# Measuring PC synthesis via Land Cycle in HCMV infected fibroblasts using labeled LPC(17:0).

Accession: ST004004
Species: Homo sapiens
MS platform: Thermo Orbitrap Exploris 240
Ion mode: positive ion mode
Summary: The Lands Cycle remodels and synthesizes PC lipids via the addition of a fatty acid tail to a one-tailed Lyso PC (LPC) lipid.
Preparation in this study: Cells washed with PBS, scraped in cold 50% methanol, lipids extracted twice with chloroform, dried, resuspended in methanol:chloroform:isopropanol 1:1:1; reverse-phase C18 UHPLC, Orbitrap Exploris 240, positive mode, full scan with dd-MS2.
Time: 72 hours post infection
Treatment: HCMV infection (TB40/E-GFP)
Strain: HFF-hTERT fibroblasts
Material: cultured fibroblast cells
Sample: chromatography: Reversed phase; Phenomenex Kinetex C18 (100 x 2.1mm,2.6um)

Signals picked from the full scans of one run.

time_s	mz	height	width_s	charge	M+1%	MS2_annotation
711	903.7409	1.3e6	8	1	63
711	906.8481	4.0e6	6	1	65
712	645.5580	5.1e6	5	1	48
712	724.6966	3.1e6	5	1	56
712	640.6027	3.1e6	4	1	50
712	982.8792	3.0e6	8	1	69
712	1268.1266	1.4e6	3	1	87
712	1263.1716	1.1e6	3	1	97
712	892.8325	9.7e5	6	1	68
712	369.3516	6.1e6	5	1	30	C27H45+
714	690.6183	2.4e6	5	1	48
714	695.5737	1.3e6	4	1	54
714	774.7123	2.3e6	4	1	62
716	853.7255	1.8e6	7	1	60	C53H98O6 [M+Na]+
717	848.7702	8.7e6	8	1	58	TG 50:2, C53H98O6 [M+NH4]+
717	932.8638	6.7e6	7	1	62
717	918.8480	1.4e6	7	1	69
717	922.7855	9.6e5	6	1	65
719	716.6340	2.1e6	4	1	58	CE 22:5, C49H78O2 [M+NH4]+
719	800.7280	1.3e6	4	1	58
720	666.6184	4.3e6	5	1	49
720	750.7115	3.3e6	5	1	61
720	671.5739	3.2e6	5	1	49
723	874.7857	7.6e6	8	1	62
723	879.7411	1.7e6	8	1	61
723	836.7703	1.5e6	6	1	61	TG 49:1, C52H98O6 [M+NH4]+
724	958.8793	4.4e6	8	1	68
724	944.8637	1.1e6	8	1	62
724	920.8636	9.9e5	7	1	73
727	659.5737	1.2e6	5	1	49
728	984.8949	3.6e6	9	1	69
728	862.7858	1.2e6	8	1	62	TG 51:2, C54H100O6 [M+NH4]+
728	946.8791	9.7e5	8	1	66
728	900.8013	5.7e6	8	1	65
728	905.7566	1.3e6	9	1	61
731	829.7256	1.4e6	5	1	59
731	824.7702	5.8e6	4	1	57
731	908.8639	4.6e6	4	1	55
734	776.7280	1.3e6	9	1	68
734	692.6341	1.1e6	11	-	-
735	934.8795	1.0e7	5	1	66
735	892.8326	1.2e6	4	1	62
736	855.7410	2.5e6	5	1	60
736	850.7857	1.9e7	4	1	62
736	1267.2027	5.2e6	3	1	90
736	726.7122	3.9e6	4	1	57
736	1272.1580	3.0e6	4	1	105
736	920.8639	2.6e6	4	1	64
736	1896.7392	1.1e6	3	1	139
736	1250.1761	1.1e6	4	1	103
737	647.5736	6.2e6	6	1	50
737	642.6182	2.9e6	5	1	46	CE 16:0, C43H76O2 [M+NH4]+
740	1293.2185	1.6e6	4	1	92
740	876.8014	1.8e7	7	1	63	TG 52:2, C55H102O6 [M+NH4]+
740	960.8950	5.7e6	8	1	69
740	881.7566	1.8e6	8	1	59	C55H102O6 [M+Na]+
740	946.8793	1.4e6	8	1	64
741	673.5892	9.4e6	7	-	-
743	369.3516	2.7e7	6	1	29
743	668.6339	2.3e7	5	1	51
743	1319.2341	8.5e6	5	1	94	C90H160NO4+
743	674.5927	4.7e6	7	1	24
743	752.7279	9.2e6	6	1	55
743	1324.1895	3.0e6	6	1	106
743	738.7122	1.7e6	6	1	52
743	710.6810	1.1e6	7	1	64
746	902.8169	9.5e6	7	1	64	TG 54:3, C57H104O6 [M+NH4]+
746	986.9106	5.8e6	6	1	64
746	907.7721	1.9e6	6	1	63
746	972.8950	1.4e6	6	1	65
748	864.8015	1.1e6	8	1	61	TG 51:1, C54H102O6 [M+NH4]+
750	694.6498	2.1e6	6	1	50
750	778.7428	1.7e6	6	1	56
750	699.6054	1.7e6	5	1	49
753	890.8172	1.0e6	7	1	64	TG 53:2, C56H104O6 [M+NH4]+
756	852.8016	4.6e6	4	1	56
756	936.8952	3.2e6	4	1	69
756	857.7569	1.0e6	4	1	58
761	878.8171	6.5e6	6	1	61
761	962.9107	4.7e6	6	1	69
761	883.7725	1.6e6	6	1	63	C55H104O6 [M+Na]+
761	948.8950	9.8e5	6	1	66
765	904.8327	7.2e6	5	1	64
765	988.9263	5.0e6	4	1	67
765	754.7437	2.9e6	5	1	58
765	909.7879	1.4e6	6	1	59
765	974.9107	1.3e6	4	1	68
766	369.3516	4.5e6	8	1	28
766	675.6051	3.5e6	5	1	52
766	670.6496	1.3e6	5	1	51
766	1328.2208	1.1e6	4	1	101
770	780.7593	2.9e6	5	1	57
770	696.6654	2.9e6	4	1	55	CE 20:1, C47H82O2 [M+NH4]+
770	930.8483	1.1e6	8	1	67
770	701.6207	2.6e6	5	1	51
774	806.7967	2.7e6	4	1	55
781	880.8329	2.2e6	5	1	64	TG 52:0, C55H106O6 [M+NH4]+
781	964.9265	1.6e6	5	1	70
786	906.8485	2.0e6	6	1	63	TG 54:1, C57H108O6 [M+NH4]+
786	990.9421	1.6e6	6	1	70
798	808.7907	1.1e6	5	1	64
798	729.6521	1.0e6	5	1	55
798	724.6969	9.9e5	5	1	53
799	834.8276	5.2e6	4	1	59
804	908.8642	1.8e6	5	1	61	TG 54:0, C57H110O6 [M+NH4]+
804	992.9578	1.8e6	4	1	67
812	776.7282	1.2e6	4	1	58
812	960.8952	1.1e6	8	1	68	C61H118NO6+
823	862.8588	5.1e6	4	1	64
824	752.7281	3.6e6	4	1	60
824	836.8219	3.4e6	5	1	64
824	757.6834	2.7e6	5	1	56
824	369.3516	2.0e6	5	1	30
831	962.9109	1.2e6	6	1	69	TG 58:1, C61H116O6 [M+NH4]+
831	1047.0048	9.8e5	6	1	78
834	988.9264	1.2e6	7	1	69
847	890.8899	1.6e6	4	1	66
847	838.8376	1.0e6	4	1	68
849	780.7593	4.7e6	5	1	55
849	864.8531	3.5e6	6	1	65
849	785.7145	2.5e6	6	1	57
849	369.3516	2.4e6	5	1	27
872	866.8688	2.1e6	4	1	68
873	369.3516	1.4e6	4	1	32
873	787.7304	1.3e6	5	1	61
873	782.7750	1.3e6	5	1	53
874	808.7907	1.1e6	5	1	67
1045	399.1779	2.1e6	461	-	-
1073	441.2248	1.1e6	492	-	-
1074	492.4047	2.6e6	490	1	31
1079	394.2225	1.1e6	632	-	-
1217	284.2948	1.9e6	856	-	-
1623	256.2634	7.5e6	20	1	18
1636	284.2947	6.7e6	14	1	19
1648	392.2878	2.3e6	13	-	-
1652	391.2844	8.5e6	13	-	-
1652	492.4047	6.5e6	13	1	34
1652	413.2663	3.2e6	13	-	-
1652	478.3890	1.3e6	12	1	32
1655	338.3418	3.5e6	9	1	23	C22H44NO+
